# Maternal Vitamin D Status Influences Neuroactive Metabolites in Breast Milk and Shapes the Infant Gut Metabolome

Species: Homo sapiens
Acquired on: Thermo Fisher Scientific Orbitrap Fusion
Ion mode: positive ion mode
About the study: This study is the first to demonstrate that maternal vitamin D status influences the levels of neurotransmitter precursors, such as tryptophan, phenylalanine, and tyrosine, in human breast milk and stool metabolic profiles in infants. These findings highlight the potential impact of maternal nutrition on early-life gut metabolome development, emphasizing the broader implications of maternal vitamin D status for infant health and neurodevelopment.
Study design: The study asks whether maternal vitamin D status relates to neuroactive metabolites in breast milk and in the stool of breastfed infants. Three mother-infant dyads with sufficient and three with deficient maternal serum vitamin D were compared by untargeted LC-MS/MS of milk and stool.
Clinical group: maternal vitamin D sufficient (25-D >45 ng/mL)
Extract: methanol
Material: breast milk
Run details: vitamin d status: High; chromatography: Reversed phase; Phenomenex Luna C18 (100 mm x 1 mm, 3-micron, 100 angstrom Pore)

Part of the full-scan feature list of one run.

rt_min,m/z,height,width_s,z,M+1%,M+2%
22.83,427.361,1.5e4,20,-,-,-
22.84,371.263,2.4e4,7,-,-,-
22.85,371.369,1.8e4,4,-,-,-
22.85,371.398,1.4e4,13,-,-,-
22.87,522.355,1.5e4,10,-,-,-
22.88,371.363,2.2e4,3,-,-,-
22.92,371.364,2.1e4,3,-,-,-
22.92,265.216,2.0e4,13,-,-,-
22.93,371.348,1.8e4,7,-,-,-
22.95,237.185,1.3e4,19,-,-,-
22.95,207.603,1.4e4,9,-,-,-
22.96,268.175,3.3e4,11,-,-,-
22.96,371.369,2.5e4,3,-,-,-
22.97,289.154,3.7e4,10,1,13,-
22.97,208.099,2.7e4,8,-,-,-
22.97,303.181,2.1e4,5,2,29,-
22.97,257.211,1.9e4,11,-,-,-
22.97,335.209,1.5e4,9,-,-,-
22.97,312.230,1.2e4,9,-,-,-
22.97,423.784,2.2e4,10,2,55,-
22.97,275.222,1.5e4,7,-,-,-
22.97,211.109,1.4e4,8,-,-,-
22.97,394.284,1.4e4,7,-,-,-
22.97,351.228,1.2e4,11,-,-,-
22.98,374.138,3.0e4,11,1,20,-
22.98,190.001,2.2e4,11,-,-,-
22.98,183.174,1.5e4,11,-,-,-
22.99,207.101,6.7e4,10,-,-,-
22.99,403.270,3.0e4,9,2,31,-
23.00,177.601,1.7e4,13,-,-,-
23.05,371.231,1.3e4,6,-,-,-
23.08,371.367,2.3e4,9,-,-,-
23.08,212.184,2.0e4,12,-,-,-
23.13,277.690,4.2e4,124,-,-,-
23.13,204.138,1.9e4,9,-,-,-
23.13,308.193,1.3e4,7,-,-,-
23.14,371.402,2.0e4,17,-,-,-
23.14,371.344,1.9e4,21,-,-,-
23.15,255.243,1.4e4,10,-,-,-
23.16,165.983,2.6e4,11,-,-,-
23.19,306.190,6.3e4,166,-,-,-
23.19,371.231,1.6e4,5,-,-,-
23.22,209.154,2.0e4,19,-,-,-
23.23,333.203,1.7e4,10,1,26,-
23.24,371.277,1.5e4,11,-,-,-
23.24,371.403,1.6e4,8,-,-,-
23.25,311.222,1.6e4,14,-,-,-
23.26,293.211,2.7e4,11,-,-,-
23.27,372.304,2.9e4,17,-,-,-
23.27,167.986,1.7e4,419,-,-,-
23.29,249.185,5.4e4,12,-,-,-
23.30,371.292,3.1e4,9,-,-,-
23.30,165.983,2.8e4,121,-,-,-
23.30,112.520,1.4e4,11,-,-,-
23.31,365.136,1.7e4,9,-,-,-
23.31,371.376,1.5e4,8,-,-,-
23.31,371.250,1.4e4,3,-,-,-
23.33,371.354,1.4e4,8,-,-,-
23.33,343.154,1.3e4,13,-,-,-
23.34,371.268,1.6e4,3,-,-,-
23.34,371.358,1.4e4,12,-,-,-
23.35,371.404,1.3e4,7,-,-,-
23.36,371.368,3.4e4,4,-,-,-
23.36,371.288,2.7e4,3,-,-,-
23.37,271.227,3.1e4,32,1,16,-
23.39,255.148,4.2e4,131,-,-,-
23.40,371.341,2.8e4,4,-,-,-
23.40,371.227,2.1e4,28,-,-,-
23.40,371.399,2.0e4,5,-,-,-
23.41,371.364,2.3e4,7,-,-,-
23.41,257.190,1.4e4,12,-,-,-
23.42,371.349,2.1e4,5,-,-,-
23.44,371.263,2.5e4,13,-,-,-
23.44,256.146,2.0e4,22,-,-,-
23.45,291.253,4.0e4,8,-,-,-
23.45,543.285,3.8e4,156,-,-,-
23.45,308.279,2.3e4,10,-,-,-
23.45,610.363,2.3e4,122,-,-,-
23.45,294.206,2.2e4,9,-,-,-
23.45,395.304,1.9e4,80,-,-,-
23.46,313.235,2.4e4,11,-,-,-
23.46,258.243,1.3e4,18,-,-,-
23.48,335.279,1.3e4,8,-,-,-
23.49,221.117,2.2e4,11,-,-,-
23.51,184.002,2.1e4,219,-,-,-
23.51,203.143,1.8e4,15,-,-,-
23.51,247.227,1.8e4,13,-,-,-
23.53,372.301,2.7e4,11,-,-,-
23.53,371.368,2.6e4,8,-,-,-
23.53,255.232,3.7e4,13,-,-,-
23.56,371.365,2.1e4,3,-,-,-
23.57,195.123,8.0e4,14,-,-,-
23.57,209.013,2.2e4,423,-,-,-
23.57,371.267,2.2e4,2,-,-,-
23.58,427.361,2.2e4,68,-,-,-
23.59,195.138,1.7e4,19,-,-,-
23.62,277.216,5.2e4,11,1,21,-
23.62,355.225,1.6e4,9,-,-,-
23.63,317.209,2.6e4,11,-,-,-
23.63,620.435,1.5e4,10,1,36,-
23.64,298.204,3.7e4,100,-,-,-
23.64,451.317,1.5e4,11,-,-,-
23.65,371.400,1.5e4,4,-,-,-
23.65,112.520,1.3e4,20,-,-,-
23.70,300.202,2.3e4,730,-,-,-
23.71,576.409,2.1e4,5,1,28,-
23.72,165.991,4.0e4,632,-,-,-
23.72,371.365,3.0e4,4,-,-,-
23.74,371.266,2.7e4,4,-,-,-
23.75,195.123,8.1e4,265,-,-,-
23.75,371.344,2.6e4,5,-,-,-
23.77,532.384,1.6e4,10,-,-,-
23.79,371.252,1.3e4,6,-,-,-
23.80,615.342,1.7e4,100,-,-,-
23.81,371.368,2.8e4,5,-,-,-
23.82,369.319,2.1e4,4,-,-,-
23.82,371.352,1.3e4,16,-,-,-
23.85,365.136,3.7e4,21,-,-,-
23.86,281.247,2.3e4,26,-,-,-
23.88,371.364,2.0e4,5,-,-,-
23.88,361.235,2.0e4,7,-,-,-
23.88,308.193,1.2e4,9,-,-,-
23.90,356.280,1.8e4,11,-,-,-
23.91,371.226,2.0e4,13,-,-,-
23.91,371.399,1.9e4,4,-,-,-
23.92,434.301,1.3e4,11,-,-,-
23.93,272.258,1.4e4,13,-,-,-
23.95,465.316,2.6e4,13,-,-,-
23.97,371.370,2.3e4,8,-,-,-
23.98,464.313,1.0e5,13,-,-,-
23.98,277.216,3.6e4,11,-,-,-
23.98,317.209,3.1e4,11,1,20,-
23.98,343.154,3.0e4,22,-,-,-
23.98,123.079,1.4e4,141,-,-,-
23.98,371.283,1.7e4,6,3,45,-
23.98,366.139,1.2e4,11,-,-,-
23.99,163.075,4.7e4,26,-,-,-
23.99,371.345,2.2e4,6,-,-,-
23.99,371.354,1.2e4,10,-,-,-
24.00,371.337,3.9e4,6,-,-,-
24.01,371.365,2.5e4,9,-,-,-
24.02,371.399,2.0e4,7,-,-,-
24.04,255.650,1.4e4,26,-,-,-
24.05,421.232,4.6e4,8,1,20,-
24.05,444.308,1.5e4,10,-,-,-
24.07,364.220,3.0e4,91,-,-,-
24.07,371.230,1.7e4,10,-,-,-
24.07,525.371,2.2e4,48,-,-,-
24.07,371.283,1.4e4,10,-,-,-
24.09,195.088,1.1e5,9,-,-,-
24.11,298.705,1.5e4,52,-,-,-
24.12,372.301,2.2e4,15,-,-,-
24.17,371.304,1.0e5,3,-,-,-
24.17,371.289,2.2e4,5,-,-,-
24.21,278.192,1.2e4,15,-,-,-
24.21,273.185,2.3e4,12,-,-,-
24.24,434.301,1.2e4,11,-,-,-
24.25,371.276,1.6e4,13,-,-,-
24.27,371.263,2.5e4,16,-,-,-
24.27,372.332,2.1e4,3,-,-,-
24.29,305.691,4.3e4,99,-,-,-
24.29,351.100,1.2e4,10,-,-,-
24.29,335.125,1.6e4,11,-,-,-
24.29,290.215,1.5e4,24,-,-,-
24.30,327.703,1.0e5,108,-,-,-
24.30,371.284,1.4e4,3,-,-,-
24.33,111.522,3.1e4,38,-,-,-
24.34,269.247,1.5e4,21,-,-,-
24.34,614.446,1.2e4,15,1,41,-
24.37,195.088,1.1e5,12,-,-,-
24.42,471.830,2.6e4,56,-,-,-
24.42,369.312,1.2e4,6,-,-,-
24.43,371.230,2.1e4,5,-,-,-
24.43,570.420,1.9e4,10,-,-,-
24.43,502.359,1.3e4,40,-,-,-
24.44,195.088,9.8e4,2,-,-,-
24.44,328.205,3.9e4,92,-,-,-
24.44,379.238,1.9e4,50,-,-,-
24.45,434.300,1.2e4,9,-,-,-
24.46,371.401,1.9e4,29,-,-,-
24.47,328.701,4.1e4,105,-,-,-
24.48,526.394,2.0e4,21,-,-,-
24.48,531.350,1.4e4,13,-,-,-
24.48,319.224,1.3e4,15,-,-,-
24.49,523.872,5.4e4,45,-,-,-
24.50,297.242,9.9e4,12,1,21,-
24.50,371.357,1.7e4,5,-,-,-
24.50,371.227,1.6e4,7,-,-,-
24.50,309.688,1.2e4,10,-,-,-
24.51,279.232,6.2e4,12,1,23,-
24.51,371.371,1.4e4,12,-,-,-
24.52,308.193,1.6e4,10,-,-,-
24.54,434.301,1.4e4,13,-,-,-
24.55,371.341,3.3e4,11,-,-,-
24.55,524.871,2.7e4,69,-,-,-
24.55,371.366,2.7e4,9,-,-,-
24.56,472.332,1.6e4,53,-,-,-
24.58,482.368,2.0e4,13,-,-,-
24.58,503.359,1.4e4,22,2,63,-
24.58,371.344,2.3e4,8,-,-,-
